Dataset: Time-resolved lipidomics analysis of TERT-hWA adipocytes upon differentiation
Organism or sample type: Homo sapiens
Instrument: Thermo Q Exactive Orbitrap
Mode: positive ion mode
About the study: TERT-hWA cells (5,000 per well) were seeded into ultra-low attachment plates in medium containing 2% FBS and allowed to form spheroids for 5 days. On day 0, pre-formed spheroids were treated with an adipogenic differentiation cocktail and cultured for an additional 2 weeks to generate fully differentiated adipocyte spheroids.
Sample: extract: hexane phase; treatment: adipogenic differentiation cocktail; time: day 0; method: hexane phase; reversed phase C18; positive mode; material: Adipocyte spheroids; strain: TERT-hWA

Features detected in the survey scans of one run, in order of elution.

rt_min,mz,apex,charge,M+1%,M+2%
20.10,1186.8826,6.2e4,1,93,-
20.10,787.6793,5.5e4,-,-,-
20.10,328.2485,4.6e4,-,-,-
20.10,311.2208,4.5e4,-,-,-
20.14,732.6010,8.7e4,-,-,-
20.14,381.1891,6.4e4,-,-,-
20.14,321.2057,4.6e4,-,-,-
20.19,955.7732,9.2e4,1,60,-
20.19,818.7820,8.7e4,-,-,-
20.19,320.2435,4.9e4,-,-,-
20.19,845.8006,4.7e4,-,-,-
20.23,950.8182,1.4e5,1,74,-
20.23,815.7837,1.3e5,-,-,-
20.23,820.7393,1.1e5,1,60,-
20.23,974.8147,7.3e4,-,-,-
20.23,295.1157,7.0e4,-,-,-
20.23,971.7472,5.0e4,-,-,-
20.23,613.1840,4.7e4,-,-,-
20.27,1128.8045,1.0e5,1,91,-
20.27,402.8250,6.9e4,-,-,-
20.27,820.7791,6.0e4,-,-,-
20.27,556.9442,5.1e4,-,-,-
20.27,635.8804,5.0e4,-,-,-
20.27,351.1781,4.4e4,-,-,-
20.27,709.5154,4.1e4,-,-,-
20.32,538.8006,5.5e4,-,-,-
20.32,353.1574,5.4e4,-,-,-
20.32,606.7880,5.2e4,-,-,-
20.36,929.7580,1.9e5,1,73,-
20.36,719.5747,1.2e5,-,-,-
20.36,735.5486,9.7e4,-,-,-
20.36,945.7324,7.6e4,-,-,-
20.36,369.3519,7.5e4,-,-,-
20.36,377.2689,5.2e4,-,-,-
20.36,860.7704,4.9e4,-,-,-
20.36,279.1209,4.9e4,-,-,-
20.36,268.1547,3.9e4,-,-,-
20.41,782.7240,1.1e5,-,-,-
20.41,808.7414,8.2e4,-,-,-
20.41,311.1845,6.7e4,-,-,-
20.41,310.9132,6.2e4,-,-,-
20.41,293.1364,6.1e4,-,-,-
20.41,397.1840,6.1e4,-,-,-
20.41,269.0745,6.0e4,-,-,-
20.41,286.2017,5.3e4,-,-,-
20.41,309.2840,4.9e4,-,-,-
20.41,274.1886,4.6e4,-,-,-
20.45,281.1365,6.7e4,-,-,-
20.50,305.2519,5.9e4,-,-,-
20.50,379.2530,5.8e4,-,-,-
20.50,385.1543,4.9e4,-,-,-
20.54,626.8453,1.2e5,-,-,-
20.54,921.7321,1.1e5,-,-,-
20.54,383.1689,6.3e4,-,-,-
20.54,289.1413,5.1e4,-,-,-
20.58,400.8280,6.9e4,-,-,-
20.58,316.2120,6.0e4,-,-,-
20.58,252.0506,5.1e4,-,-,-
20.58,310.2230,5.0e4,-,-,-
20.63,320.2071,7.5e4,-,-,-
20.63,260.1940,6.7e4,-,-,-
20.63,276.1809,5.4e4,-,-,-
20.67,970.7273,1.9e5,-,-,-
20.67,933.8465,1.6e5,-,-,-
20.67,892.7135,1.6e5,-,-,-
20.67,912.8859,7.6e4,-,-,-
20.67,355.2819,6.6e4,-,-,-
20.67,646.4597,6.6e4,-,-,-
20.67,855.7338,5.6e4,-,-,-
20.67,301.1633,5.4e4,-,-,-
20.67,385.2926,5.0e4,-,-,-
20.67,271.2268,5.0e4,-,-,-
20.67,283.1753,5.0e4,-,-,-
20.72,1038.7173,1.6e5,1,62,-
20.72,812.7720,1.5e5,-,-,-
20.72,1106.7061,8.8e4,-,-,-
20.72,964.7860,8.3e4,-,-,-
20.72,870.8249,6.5e4,-,-,-
20.72,601.4722,6.4e4,-,-,-
20.76,838.8394,1.5e5,-,-,-
20.76,1186.8782,8.9e4,1,90,-
20.76,464.2935,8.6e4,-,-,-
20.76,400.9031,5.6e4,-,-,-
20.76,751.5628,5.3e4,-,-,-
20.81,895.7150,1.2e5,-,-,-
20.81,311.2206,5.4e4,-,-,-
20.81,1032.7738,5.3e4,-,-,-
20.81,456.2302,5.2e4,-,-,-
20.81,480.1583,5.2e4,-,-,-
20.85,713.5576,1.4e5,1,50,-
20.85,334.2226,5.0e4,-,-,-
20.90,854.7295,1.6e5,-,-,-
20.90,1055.9019,9.1e4,-,-,-
20.94,827.7105,1.0e5,1,61,-
20.94,695.5746,1.0e5,-,-,-
20.94,711.5484,9.0e4,-,-,-
20.94,824.7648,4.8e4,-,-,-
20.99,801.6953,1.1e5,-,-,-
20.99,399.2499,5.2e4,-,-,-
20.99,520.4372,5.0e4,-,-,-
